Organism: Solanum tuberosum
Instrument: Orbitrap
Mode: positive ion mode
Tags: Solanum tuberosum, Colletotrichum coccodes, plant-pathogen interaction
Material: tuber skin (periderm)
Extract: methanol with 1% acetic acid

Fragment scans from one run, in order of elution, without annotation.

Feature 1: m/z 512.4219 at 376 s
strong (>30%): 89.0613 327.2046 133.0874
medium (5-30%): 512.4180 177.1146
weak (<5%): 495.3930 133.9946 78.0241 177.9394

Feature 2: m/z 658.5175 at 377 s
strong (>30%): 89.0613 133.0876
medium (5-30%): 658.5173 459.2845 87.0456 177.1144 200.8332 373.1576
weak (<5%): 199.8274 221.1395 197.0100 75.0636 169.0924 59.0652

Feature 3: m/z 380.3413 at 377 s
strong (>30%): 89.0613 195.1246 133.0874
medium (5-30%): 363.3152 189.0078 177.1130 102.8742 155.8574 107.0725

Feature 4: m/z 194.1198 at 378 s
strong (>30%): 194.1198 135.0457
medium (5-30%): 58.0667 107.0507

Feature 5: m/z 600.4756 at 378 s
strong (>30%): 89.0614 133.0877
medium (5-30%): 415.2598 600.4714 177.1142 492.4029 184.9085 101.0611 393.0282

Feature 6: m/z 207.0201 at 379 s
strong (>30%): 115.9657 133.9763 184.0037
medium (5-30%): 116.9735 73.0664 156.9932 165.9935
weak (<5%): 102.9575 84.9474

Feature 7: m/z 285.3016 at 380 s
strong (>30%): 285.3015
medium (5-30%): 233.9026 261.8977 116.9733
weak (<5%): 256.8930 238.8810 228.8970 210.8864 115.9659 251.9134 279.9081 57.0715 72.0457 109.0413 71.0869 102.0928 202.8867 213.1383

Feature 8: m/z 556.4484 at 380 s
strong (>30%): 89.0614 371.2318 133.0876
medium (5-30%): 556.4499 177.1146
weak (<5%): 107.0719 87.0455 57.0713

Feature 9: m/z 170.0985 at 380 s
strong (>30%): 170.0984
medium (5-30%): 93.0590 92.0512
weak (<5%): 77.9303 136.0812 85.0194 63.0700 90.0421

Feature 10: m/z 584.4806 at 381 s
strong (>30%): 89.0614 133.0877 371.2326
medium (5-30%): 584.4836 177.1142 91.9710 87.0458 357.8042
weak (<5%): 148.8710 430.6889 402.0457 133.0103

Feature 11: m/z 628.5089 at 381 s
strong (>30%): 89.0614 133.0876 415.2583
medium (5-30%): 628.5093 101.0614 177.1143 87.0458 59.0507
weak (<5%): 107.0716

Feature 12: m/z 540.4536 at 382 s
strong (>30%): 89.0614 327.2050 133.0876
medium (5-30%): 540.4559 177.1138 107.0717 87.0457
weak (<5%): 523.4264 103.0407

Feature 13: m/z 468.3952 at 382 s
strong (>30%): 89.0614 283.1782 133.0876
medium (5-30%): 177.1136 451.3685 239.1522
weak (<5%): 57.0713 107.0717 468.3947 91.9641 71.0873

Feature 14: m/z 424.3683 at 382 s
strong (>30%): 89.0614 239.1516 133.0876
medium (5-30%): 407.3409 195.1252 217.1277 220.1853
weak (<5%): 383.7776 57.0715 57.9086 64.8997

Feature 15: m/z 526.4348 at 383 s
strong (>30%): 89.0609 327.2032 133.0869
medium (5-30%): 526.4362 177.1131
weak (<5%): 509.4069 87.0452 107.0711

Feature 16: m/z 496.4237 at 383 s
strong (>30%): 89.0609 283.1768 133.0869
medium (5-30%): 177.1131 496.4264
weak (<5%): 107.0712 479.3982 103.0400 297.1566 195.1237

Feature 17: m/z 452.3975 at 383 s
strong (>30%): 89.0609 239.1504 133.0868
medium (5-30%): 435.3698
weak (<5%): 177.1129 57.0708 87.0454 71.0867 237.7937

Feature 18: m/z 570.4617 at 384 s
strong (>30%): 89.0609 371.2300 133.0870
medium (5-30%): 570.4614 177.1134
weak (<5%): 87.0452

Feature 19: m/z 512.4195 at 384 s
strong (>30%): 89.0610 327.2032 133.0870
medium (5-30%): 512.4182 177.1131 495.3938 327.1676 107.0717
weak (<5%): 393.7722 495.4628 87.0440 60.0428

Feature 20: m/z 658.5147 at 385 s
strong (>30%): 89.0609 133.0869
medium (5-30%): 459.2825 658.5172 177.1132 87.0450 91.9643
weak (<5%): 447.3538 304.2208 72.0329 130.8641 80.9433 117.0924

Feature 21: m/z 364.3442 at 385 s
strong (>30%): 151.0975 89.0609
medium (5-30%): 133.0870 57.0712 101.9549 73.0296
weak (<5%): 107.0717 64.9800

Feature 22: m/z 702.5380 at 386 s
strong (>30%): 89.0608 133.0868
medium (5-30%): 503.3074 702.5391 177.1127 87.0451 107.0714
weak (<5%): 644.9644 195.1231 360.3952 73.0661 59.0505 225.8454 152.1636 552.5911

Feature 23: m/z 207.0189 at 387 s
strong (>30%): 115.9651 133.9756 184.0028
medium (5-30%): 73.0661 116.9729 156.9917
weak (<5%): 165.9913 57.9358 91.9637 73.0127 99.8612

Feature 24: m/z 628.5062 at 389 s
strong (>30%): 89.0612 133.0874 415.2578
medium (5-30%): 628.5064 177.1136 107.0715 101.0611
weak (<5%): 87.0454

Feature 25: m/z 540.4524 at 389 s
strong (>30%): 89.0612 327.2042 133.0873
medium (5-30%): 540.4535 177.1138 87.0455
weak (<5%): 107.0718

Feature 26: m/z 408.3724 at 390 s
strong (>30%): 89.0611 195.1246 133.0873
medium (5-30%): 107.0717 177.1134 151.0986 87.0454
weak (<5%): 85.1028 408.3714 377.2088 188.2177 345.3670 71.0865 181.1559 270.2238

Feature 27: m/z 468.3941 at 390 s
strong (>30%): 89.0611 283.1776 133.0874
medium (5-30%): 177.1142 451.3680 468.3957
weak (<5%): 239.1509 57.0712 107.0718 87.0455

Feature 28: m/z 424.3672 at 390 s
strong (>30%): 89.0611 239.1510 133.0872
medium (5-30%): 407.3411 177.1139 195.1249
weak (<5%): 57.0712 131.1527 75.0487 66.0300

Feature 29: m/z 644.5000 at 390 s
strong (>30%): 89.0611 133.0873 459.2848
medium (5-30%): 644.4996 177.1138 87.0453
weak (<5%): 107.0718 542.1229

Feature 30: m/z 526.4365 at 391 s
strong (>30%): 89.0612 327.2045 133.0874
medium (5-30%): 526.4377 177.1142
weak (<5%): 107.0716
